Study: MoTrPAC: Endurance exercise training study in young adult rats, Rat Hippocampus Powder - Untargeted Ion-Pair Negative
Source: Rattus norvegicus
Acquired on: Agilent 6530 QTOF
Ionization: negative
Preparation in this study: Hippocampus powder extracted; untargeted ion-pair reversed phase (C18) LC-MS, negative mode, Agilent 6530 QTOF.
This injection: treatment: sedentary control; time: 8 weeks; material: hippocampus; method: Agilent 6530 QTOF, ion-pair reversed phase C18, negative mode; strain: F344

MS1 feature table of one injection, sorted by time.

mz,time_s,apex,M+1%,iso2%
314.906,361,4.0e3,-,-
728.794,361,3.6e3,-,-
428.849,361,2.7e3,-,-
800.003,361,1.9e3,-,-
388.066,361,1.8e3,-,-
836.096,361,1.7e3,-,-
630.818,362,5.6e3,-,-
611.145,362,1.5e3,-,-
842.737,363,4.3e3,-,-
956.678,363,1.3e3,-,-
532.842,364,5.1e3,-,-
434.864,364,2.6e3,-,-
848.751,364,1.6e3,-,-
646.784,365,3.0e3,-,-
750.777,366,2.1e3,-,-
962.696,366,1.6e3,-,-
652.800,366,1.6e3,-,-
553.140,366,1.2e3,-,-
864.718,367,2.6e3,-,-
124.992,367,2.5e3,-,-
766.741,367,1.6e3,-,-
548.807,367,1.3e3,-,-
574.935,371,2.4e3,-,-
401.945,371,1.1e3,-,-
808.836,372,2.2e3,-,-
135.895,372,2.1e3,-,-
153.869,372,2.0e3,-,-
155.866,372,1.4e3,-,-
912.830,372,1.2e3,-,-
136.892,373,5.3e3,-,-
688.878,373,1.3e3,-,-
694.893,374,2.7e3,-,-
476.958,374,2.4e3,-,-
596.917,374,1.9e3,-,-
814.852,374,1.8e3,-,-
970.889,374,1.3e3,-,-
856.945,375,2.8e3,-,-
356.999,375,1.5e3,-,-
976.906,376,1.4e3,-,-
456.011,376,1.2e3,-,-
259.023,377,4.6e3,-,-
801.064,379,5.5e3,17,10
758.969,380,2.3e3,-,-
541.034,380,2.2e3,-,-
197.807,380,1.9e3,-,-
736.988,380,1.9e3,-,-
1018.999,380,1.7e3,39,-
378.981,380,1.4e3,-,-
1061.093,380,1.4e3,-,-
899.040,380,1.3e3,-,-
921.022,381,1.4e3,37,-
752.952,381,1.2e3,-,-
660.993,381,1.2e3,-,-
243.968,386,2.4e3,-,-
188.949,386,1.2e3,-,-
1033.986,388,1.3e3,-,-
489.042,389,2.9e3,25,-
459.030,389,1.9e3,-,-
406.317,391,2.3e3,-,-
328.937,392,1.9e3,-,-
609.083,392,1.4e3,-,-
549.062,393,2.6e3,-,-
579.073,393,2.0e3,-,-
525.073,393,1.2e3,-,-
307.035,393,1.2e3,-,-
389.037,394,1.2e3,-,-
89.025,395,4.8e3,-,-
419.048,395,2.1e3,-,-
531.063,395,1.8e3,-,-
201.038,395,1.5e3,-,-
426.995,395,1.5e3,-,-
371.035,395,1.5e3,-,-
425.066,395,1.3e3,-,-
543.098,396,1.7e3,-,-
229.012,396,1.5e3,-,-
513.081,396,1.3e3,-,-
601.054,396,1.2e3,-,-
283.068,397,2.2e3,-,-
289.033,397,2.0e3,-,-
203.083,398,2.9e3,-,-
956.979,398,1.4e3,-,-
116.929,399,1.8e3,-,-
417.015,399,1.3e3,-,-
491.056,400,2.4e3,-,-
453.019,400,2.2e3,-,-
421.069,400,2.0e3,-,-
590.959,400,1.2e3,-,-
776.932,400,1.1e3,-,-
401.026,401,3.0e3,-,-
259.023,401,3.0e3,-,-
461.047,401,2.5e3,-,-
477.016,401,2.2e3,-,-
655.042,401,1.7e3,-,-
917.000,401,1.5e3,-,-
488.971,401,1.3e3,-,-
768.959,401,1.2e3,-,-
625.032,402,5.5e3,29,-
656.973,402,4.7e3,-,-
797.045,402,3.8e3,-,-
819.027,402,3.6e3,25,-
844.956,402,2.8e3,-,-
650.958,402,2.3e3,-,-
1185.034,402,2.3e3,-,-
455.083,402,1.9e3,-,-
1136.925,402,1.8e3,-,-
1013.024,402,1.6e3,-,-
595.021,402,1.5e3,-,-
985.021,402,1.4e3,-,-
1110.986,402,1.4e3,-,-
1007.005,402,1.3e3,-,-
685.052,402,1.3e3,-,-
723.007,402,1.3e3,-,-
1017.965,402,1.2e3,-,-
938.984,402,1.2e3,62,-
1142.944,402,1.2e3,-,-
552.983,403,4.9e3,18,-
991.039,403,4.8e3,22,-
746.978,403,4.2e3,24,-
1075.036,403,4.0e3,-,-
1001.000,403,3.1e3,-,-
1069.017,403,3.1e3,41,-
822.971,403,3.0e3,21,-
1038.949,403,3.0e3,37,-
1179.017,403,2.4e3,39,22
1188.979,403,2.2e3,32,-
742.967,403,1.9e3,-,-
574.966,403,1.8e3,-,-
666.058,403,1.6e3,-,-
948.951,403,1.5e3,-,-
767.035,403,1.2e3,-,-
668.930,403,1.2e3,-,-
918.991,404,5.2e3,-,-
1016.966,404,5.2e3,30,-
78.960,404,5.0e3,-,-
1022.982,404,4.7e3,-,-
940.973,404,3.5e3,-,-
1194.995,404,3.4e3,27,-
850.969,404,3.0e3,-,-
1119.003,404,2.4e3,35,-
570.953,404,2.1e3,-,-
1108.975,404,2.0e3,-,-
994.984,404,1.9e3,-,-
1130.957,404,1.8e3,-,-
936.962,404,1.6e3,-,-
1134.972,404,1.6e3,34,-
1032.063,404,1.4e3,-,-
1120.959,404,1.3e3,66,-
592.936,404,1.3e3,-,-
914.982,404,1.3e3,-,-
1114.956,404,1.2e3,-,-
1112.985,405,5.1e3,28,-
440.991,405,3.0e3,-,-
752.992,405,3.0e3,-,-
1044.965,405,1.9e3,-,-
1051.948,405,1.6e3,47,-
398.941,405,1.4e3,-,-
942.932,405,1.4e3,-,-
492.980,405,1.3e3,-,-
386.985,406,2.2e3,-,-
672.941,406,1.7e3,-,-
946.990,406,1.7e3,-,-
470.999,406,1.5e3,-,-
754.951,406,1.5e3,-,-
580.984,406,1.5e3,-,-
872.952,406,1.4e3,-,-
866.937,407,1.7e3,-,-
678.956,407,1.7e3,-,-
1037.932,407,1.5e3,-,-
882.046,408,3.1e3,-,-
103.041,408,2.1e3,-,-
982.022,408,2.0e3,-,-
1076.043,408,1.6e3,-,-
417.050,408,1.5e3,-,-
330.972,408,1.3e3,-,-
694.067,409,5.4e3,35,-
1017.115,409,5.2e3,38,-
516.039,409,5.1e3,-,-
1173.165,409,4.9e3,84,41
522.055,409,4.8e3,-,-
1099.127,409,4.0e3,-,-
792.044,409,3.9e3,-,-
1023.133,409,3.4e3,-,-
770.062,409,3.2e3,-,-
448.071,409,2.1e3,-,-
1033.081,409,1.4e3,-,-
995.135,410,5.4e3,36,-
927.114,410,5.4e3,-,-
1152.193,410,4.9e3,-,-
1158.199,410,4.7e3,36,-
1130.205,410,3.7e3,51,42
986.190,410,3.1e3,-,-
580.122,410,2.2e3,-,-
921.099,410,2.0e3,-,-
508.102,410,1.9e3,-,-
1151.180,410,1.8e3,-,-
534.012,410,1.8e3,-,-
454.088,410,1.7e3,-,-
851.119,410,1.7e3,-,-
895.172,410,1.3e3,-,-
1170.783,411,4.5e3,86,-
